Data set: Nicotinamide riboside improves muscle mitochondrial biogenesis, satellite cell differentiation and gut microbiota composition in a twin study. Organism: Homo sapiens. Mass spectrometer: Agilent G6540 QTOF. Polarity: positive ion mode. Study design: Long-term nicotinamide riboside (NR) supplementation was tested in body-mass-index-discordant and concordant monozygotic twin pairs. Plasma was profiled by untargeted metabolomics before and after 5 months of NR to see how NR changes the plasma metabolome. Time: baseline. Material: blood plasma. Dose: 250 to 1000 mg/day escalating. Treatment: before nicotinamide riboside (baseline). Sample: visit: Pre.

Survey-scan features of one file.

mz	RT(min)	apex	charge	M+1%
589.448	0.46	3.1e3	-	-
641.547	0.46	3.1e3	-	-
870.435	0.46	3.0e3	-	-
363.310	0.46	2.4e3	-	-
567.461	0.46	2.2e3	-	-
609.325	0.46	2.2e3	-	-
320.171	0.47	9.5e4	1	15
286.144	0.47	3.3e4	-	-
198.186	0.47	2.8e4	1	12
521.421	0.47	1.1e4	1	40
424.364	0.47	1.1e4	1	29
468.390	0.47	9.1e3	1	45
556.298	0.47	8.3e3	1	28
295.227	0.47	7.6e3	-	-
158.154	0.47	6.6e3	-	-
380.337	0.47	6.3e3	1	34
496.276	0.47	6.3e3	-	-
326.306	0.47	5.8e3	-	-
297.243	0.47	5.5e3	1	22
315.196	0.47	4.2e3	-	-
300.290	0.47	4.2e3	-	-
639.532	0.47	4.1e3	-	-
313.237	0.47	3.4e3	-	-
540.301	0.47	3.2e3	-	-
277.216	0.47	3.0e3	-	-
408.224	0.47	2.2e3	-	-
183.078	0.48	1.5e4	-	-
415.213	0.48	1.0e4	-	-
324.202	0.48	9.2e3	-	-
512.416	0.48	6.9e3	-	-
315.134	0.48	6.4e3	-	-
698.361	0.48	5.8e3	1	50
556.442	0.48	4.4e3	-	-
417.337	0.48	3.4e3	-	-
207.160	0.49	1.4e5	1	11
387.194	0.49	6.1e4	1	21
224.186	0.49	2.3e4	-	-
431.316	0.49	2.1e4	1	28
131.107	0.49	1.9e4	-	-
200.165	0.49	1.5e4	-	-
73.065	0.49	1.3e4	-	-
109.101	0.49	7.9e3	-	-
127.112	0.49	5.6e3	-	-
221.081	0.49	3.7e3	-	-
805.459	0.49	2.4e3	-	-
182.058	0.50	2.1e4	-	-
165.031	0.50	1.3e4	-	-
338.181	0.50	1.0e4	1	20
752.374	0.50	2.4e3	-	-
514.286	0.51	9.0e4	1	24
655.316	0.51	1.4e4	1	44
287.149	0.51	9.2e3	-	-
762.412	0.51	6.6e3	-	-
470.259	0.51	4.0e3	-	-
406.205	0.51	3.7e3	-	-
536.269	0.51	3.0e3	-	-
512.270	0.51	2.8e3	-	-
266.160	0.52	3.5e4	1	16
249.133	0.52	3.2e4	1	12
251.186	0.52	5.5e3	-	-
547.221	0.52	4.1e3	-	-
322.185	0.52	3.8e3	-	-
244.191	0.53	5.3e3	-	-
111.116	0.53	4.7e3	-	-
284.331	0.53	3.5e3	-	-
153.128	0.53	2.9e3	-	-
433.329	0.53	2.7e3	-	-
561.289	0.53	2.2e3	-	-
211.144	0.54	7.2e3	-	-
240.144	0.54	6.3e3	-	-
396.223	0.54	5.4e3	-	-
796.397	0.54	2.7e3	1	35
195.088	0.55	3.1e5	1	8
363.217	0.55	1.4e4	1	30
289.119	0.55	4.7e3	-	-
193.144	0.55	4.0e3	-	-
138.066	0.55	3.9e3	-	-
364.308	0.55	3.5e3	-	-
198.053	0.56	5.5e4	-	-
181.026	0.56	3.4e4	-	-
225.064	0.56	1.3e4	-	-
370.207	0.56	8.2e3	-	-
197.129	0.56	7.9e3	-	-
137.071	0.56	2.2e3	-	-
593.333	0.57	4.7e3	-	-
202.087	0.57	2.8e3	-	-
271.206	0.58	1.0e4	-	-
442.161	0.58	4.4e3	-	-
114.092	0.59	2.3e6	1	6
227.176	0.59	2.5e5	-	-
79.054	0.59	4.7e3	-	-
69.070	0.59	4.7e3	-	-
96.081	0.59	4.2e3	-	-
583.255	0.60	2.3e4	-	-
220.147	0.60	6.4e3	-	-
210.222	0.60	4.9e3	-	-
333.145	0.61	1.2e4	1	24
349.140	0.61	3.0e3	-	-
158.118	0.61	2.8e3	-	-
284.171	0.62	1.2e4	-	-
267.144	0.62	1.1e4	1	12
132.102	0.62	3.1e3	-	-
460.275	0.63	1.8e4	-	-
146.980	0.63	4.4e3	-	-
416.247	0.63	3.3e3	-	-
584.262	0.64	2.6e4	-	-
585.269	0.64	2.4e4	1	32
665.245	0.64	1.9e4	1	36
144.102	0.64	1.9e4	-	-
166.159	0.64	8.4e3	-	-
144.175	0.64	7.2e3	-	-
538.483	0.64	3.9e3	-	-
184.206	0.64	3.1e3	-	-
103.955	0.64	3.0e3	-	-
126.092	0.64	2.6e3	-	-
408.369	0.64	2.4e3	-	-
100.076	0.65	1.4e5	-	-
181.072	0.65	2.8e4	1	10
876.682	0.65	8.0e3	1	53
228.233	0.65	7.4e3	-	-
874.667	0.65	5.8e3	1	58
878.697	0.65	5.6e3	1	50
873.653	0.65	2.7e3	-	-
818.606	0.66	1.7e5	1	48
791.578	0.66	5.1e4	-	-
854.569	0.66	3.5e4	1	55
816.591	0.66	2.8e4	1	55
856.582	0.66	2.7e4	1	41
848.650	0.66	1.7e4	1	49
858.597	0.66	1.4e4	1	47
862.631	0.66	1.3e4	1	55
850.666	0.66	1.2e4	1	54
860.615	0.66	1.0e4	1	53
847.640	0.66	6.8e3	-	-
844.619	0.66	6.1e3	1	47
882.598	0.66	3.1e3	-	-
834.601	0.67	8.0e5	1	49
794.606	0.67	5.1e5	1	51
766.575	0.67	3.6e5	1	46
768.589	0.67	3.2e5	1	44
832.585	0.67	3.0e5	1	48
792.591	0.67	2.9e5	1	46
830.569	0.67	9.1e4	1	50
130.159	0.67	4.6e4	1	9
765.561	0.67	2.3e4	-	-
828.553	0.67	7.5e3	1	53
806.569	0.68	2.3e6	1	49
808.584	0.68	1.5e6	1	42
810.600	0.68	1.1e6	1	45
1590.144	0.68	1.2e5	1	73
742.572	0.68	7.8e4	1	43
804.553	0.68	7.5e4	1	50
1576.162	0.68	2.0e4	1	80
1550.148	0.68	1.4e4	1	84
1580.169	0.68	9.3e3	-	-
740.555	0.68	4.4e3	1	36
758.569	0.69	4.5e6	1	58
782.569	0.69	2.5e6	1	47
784.584	0.69	1.7e6	1	43
786.600	0.69	1.4e6	1	43
781.558	0.69	2.8e5	-	-
1540.133	0.69	1.6e5	1	90
1566.144	0.69	1.4e5	1	78
1565.134	0.69	8.7e4	-	-
772.587	0.69	8.6e4	1	43
1538.116	0.69	4.4e4	1	89
1547.173	0.69	4.1e4	-	-
184.074	0.69	3.1e4	1	5
1572.182	0.69	3.0e4	-	-
778.538	0.69	2.3e4	-	-
426.358	0.69	2.0e4	1	28
1526.138	0.69	9.1e3	1	82
1555.163	0.69	7.0e3	-	-
125.000	0.69	5.8e3	-	-
1524.132	0.69	5.5e3	1	75
1557.163	0.69	4.3e3	1	102
1500.125	0.69	4.1e3	1	95
1582.163	0.69	3.5e3	-	-
716.556	0.69	2.3e3	1	65
760.584	0.70	2.2e6	1	37
756.556	0.70	3.8e5	1	47
732.556	0.70	3.8e5	1	42
1516.136	0.70	2.8e5	1	90
730.540	0.70	1.3e5	1	42
746.574	0.70	5.9e4	1	39
1514.118	0.70	4.5e4	1	80
1490.117	0.70	3.8e4	1	80
754.540	0.70	3.2e4	1	42
400.343	0.70	2.4e4	1	22
1488.103	0.70	1.4e4	1	87
1502.131	0.70	7.9e3	1	91
1513.108	0.70	7.1e3	-	-
1533.158	0.70	5.3e3	-	-
706.539	0.71	5.7e4	1	41
185.129	0.71	4.0e4	1	10
195.123	0.71	2.9e4	1	12
704.523	0.71	2.5e4	1	41
372.311	0.71	2.0e4	1	25
678.507	0.71	1.7e4	1	46
398.327	0.71	7.6e3	-	-
123.055	0.71	6.4e3	-	-
1464.100	0.71	6.1e3	-	-
212.149	0.71	4.5e3	1	14
416.316	0.71	4.0e3	-	-
736.573	0.71	4.0e3	-	-
394.296	0.71	3.8e3	-	-
1462.083	0.71	3.8e3	-	-
1509.107	0.71	3.7e3	-	-
1466.110	0.71	3.4e3	-	-
1486.094	0.71	3.0e3	-	-
396.311	0.71	2.7e3	-	-
1511.113	0.71	2.5e3	-	-
370.296	0.72	5.2e4	1	23
368.280	0.72	2.4e4	1	23
750.543	0.72	1.8e4	1	45
724.527	0.72	1.3e4	1	41
1342.833	0.72	1.2e4	1	77
358.295	0.72	1.1e4	1	22
752.554	0.72	8.5e3	1	46
122.096	0.72	8.0e3	-	-
151.096	0.72	6.0e3	-	-
726.541	0.72	5.2e3	1	49
392.280	0.72	5.2e3	-	-
722.512	0.72	4.1e3	-	-
1366.832	0.72	3.7e3	1	92
650.475	0.72	3.6e3	-	-
1370.860	0.72	3.5e3	-	-
118.086	0.72	3.1e3	-	-
168.124	0.72	2.9e3	-	-
585.271	0.73	4.0e4	1	38
184.170	0.73	2.4e4	1	16
356.280	0.73	1.1e4	1	27
174.149	0.73	5.4e3	-	-
128.107	0.73	4.0e3	-	-
820.608	0.73	3.4e3	1	42
802.598	0.73	2.9e3	1	35
344.280	0.74	6.2e4	1	22
776.579	0.74	1.2e4	1	43
114.091	0.74	9.9e3	1	10
414.337	0.74	9.5e3	-	-
366.265	0.74	6.2e3	1	29
740.525	0.74	4.9e3	1	59
136.112	0.74	4.0e3	-	-
700.529	0.74	2.8e3	1	44
624.324	0.74	2.5e3	-	-
342.265	0.75	5.6e4	1	24
123.116	0.75	2.3e3	-	-
330.264	0.76	5.3e3	1	24
138.128	0.76	5.2e3	-	-
340.250	0.77	6.1e3	1	23
716.527	0.78	2.3e3	-	-
328.249	0.80	3.3e4	1	21
316.249	0.81	1.2e5	1	17
116.071	0.81	3.1e3	-	-
386.292	0.81	2.9e3	1	26
748.532	0.81	2.4e3	-	-
140.144	0.82	1.5e4	1	7
764.528	0.82	2.5e3	-	-
153.066	0.83	4.3e5	1	8
146.081	0.83	5.2e3	-	-
338.232	0.83	2.9e3	1	33
468.389	0.83	2.6e3	-	-
682.365	0.83	2.2e3	1	24
314.233	0.84	4.3e4	1	18
136.039	0.84	3.4e4	1	7
158.154	0.84	3.0e3	-	-
174.149	0.85	4.5e4	1	11
284.171	0.85	1.7e4	1	13
267.144	0.85	1.0e4	-	-
183.113	0.85	4.1e3	-	-
198.128	0.85	3.2e3	-	-
284.295	0.85	2.9e3	-	-
172.134	0.85	2.7e3	-	-
302.231	0.86	1.9e4	-	-
190.144	0.86	4.1e3	-	-
338.342	0.87	1.1e4	-	-
124.112	0.87	3.3e3	-	-
442.352	0.87	2.7e3	1	22
184.170	0.88	7.8e4	1	13
811.669	0.89	3.2e4	1	52
813.683	0.89	1.7e4	1	46
312.217	0.89	1.2e4	1	19
160.097	0.89	5.7e3	-	-
799.668	0.89	5.2e3	-	-
809.652	0.90	7.1e3	1	61
156.138	0.90	5.4e3	-	-
96.044	0.90	3.1e3	-	-
601.266	0.90	3.1e3	1	38
785.653	0.92	2.0e4	1	53
783.635	0.92	5.5e3	-	-
300.213	0.92	4.8e3	1	21
757.621	0.93	1.2e4	-	-
759.632	0.93	7.8e3	-	-
358.259	0.93	4.4e3	1	16
125.107	0.93	2.6e3	-	-
416.336	0.93	2.4e3	1	34
414.321	0.93	2.4e3	-	-
288.218	0.94	8.6e4	1	16
310.202	0.94	4.9e4	1	19
922.010	0.94	5.0e3	-	-
276.198	0.95	3.7e3	-	-
228.196	0.95	3.3e3	-	-
172.133	0.95	2.3e3	-	-
729.591	0.96	5.0e4	1	41
731.605	0.96	2.2e4	1	38
150.059	0.96	1.3e4	1	9
86.060	0.96	4.5e3	-	-
190.144	0.96	4.4e3	-	-
339.345	0.96	3.0e3	-	-
663.454	0.96	2.9e3	1	48
800.672	0.96	2.4e3	-	-
727.575	0.97	8.5e3	1	54
121.051	0.97	7.5e3	-	-
116.107	0.97	4.6e3	-	-
202.181	0.97	3.4e3	-	-
666.333	0.98	1.2e4	1	31
717.590	0.98	4.4e3	1	55
274.184	0.98	3.1e3	-	-
310.311	0.99	4.6e3	-	-
199.109	0.99	4.6e3	-	-
184.073	0.99	3.8e3	-	-
715.574	0.99	3.7e3	1	42
343.295	0.99	2.7e3	1	36
408.368	0.99	2.5e3	-	-
703.576	1.00	2.7e5	1	39
144.982	1.00	9.4e3	-	-
386.290	1.00	6.5e3	1	26
388.305	1.00	5.1e3	1	27
725.558	1.00	4.7e3	1	48
146.980	1.00	3.9e3	-	-
116.070	1.00	3.9e3	-	-
103.955	1.00	2.6e3	-	-
741.530	1.00	2.6e3	1	35
701.560	1.01	1.4e5	1	42
144.138	1.01	2.7e3	-	-
689.559	1.02	1.9e4	-	-
691.567	1.02	2.3e3	-	-
274.201	1.04	2.5e3	-	-
286.202	1.05	9.5e4	1	16
61.039	1.05	3.8e4	-	-
121.072	1.05	7.0e3	-	-
180.065	1.06	6.4e3	1	10
690.562	1.08	8.0e3	-	-
675.543	1.10	6.4e4	1	39
414.300	1.10	4.2e3	1	26
150.103	1.10	2.3e3	-	-
673.527	1.11	1.7e4	1	42
432.311	1.11	6.2e3	1	25
360.274	1.11	6.2e3	1	25
648.515	1.11	3.3e3	-	-
142.123	1.12	4.6e3	-	-
220.118	1.12	3.9e3	-	-
661.527	1.12	3.1e3	1	39
358.259	1.13	3.3e3	1	22
450.322	1.13	2.9e3	1	39
647.512	1.14	8.8e3	-	-
120.066	1.14	5.2e3	-	-
139.051	1.15	1.3e4	1	8
438.379	1.15	4.7e3	-	-
284.187	1.15	2.5e3	-	-
144.982	1.16	7.6e3	1	9
260.187	1.17	2.2e4	1	16
192.160	1.17	2.0e4	1	9
508.377	1.17	5.2e3	1	34
568.340	1.19	2.0e4	1	31
506.360	1.19	4.9e3	1	32
550.386	1.19	2.8e3	-	-
494.361	1.20	3.7e3	1	34
544.340	1.21	5.3e4	1	28
162.076	1.21	3.6e3	-	-
524.372	1.22	2.3e5	1	27
526.431	1.23	3.9e3	-	-
103.955	1.23	3.1e3	-	-
560.311	1.23	2.4e3	1	33
1003.708	1.23	2.2e3	1	54
522.357	1.24	3.6e5	1	25
480.346	1.24	6.1e4	1	27
1045.719	1.24	1.0e4	1	60
1001.693	1.24	3.7e3	1	47
542.324	1.25	1.4e4	1	32
1043.703	1.25	1.2e4	1	56
592.470	1.25	4.6e3	1	37
510.356	1.26	1.8e4	1	27
1041.686	1.26	1.7e4	1	51
999.680	1.26	2.7e3	1	53
118.123	1.27	3.8e3	-	-
520.342	1.28	5.4e5	1	26
508.340	1.28	4.1e3	1	32
1015.674	1.29	5.6e4	1	52
552.401	1.29	6.5e3	1	29
478.329	1.29	3.7e3	1	27
534.295	1.29	3.3e3	1	30
496.341	1.30	1.1e6	1	26
991.674	1.30	6.4e4	1	53
332.243	1.30	2.2e4	1	19
518.323	1.30	1.7e4	1	30
1013.656	1.30	3.1e3	1	63
550.387	1.31	2.1e4	1	32
1063.673	1.31	2.0e4	1	62
572.370	1.31	1.5e4	1	34
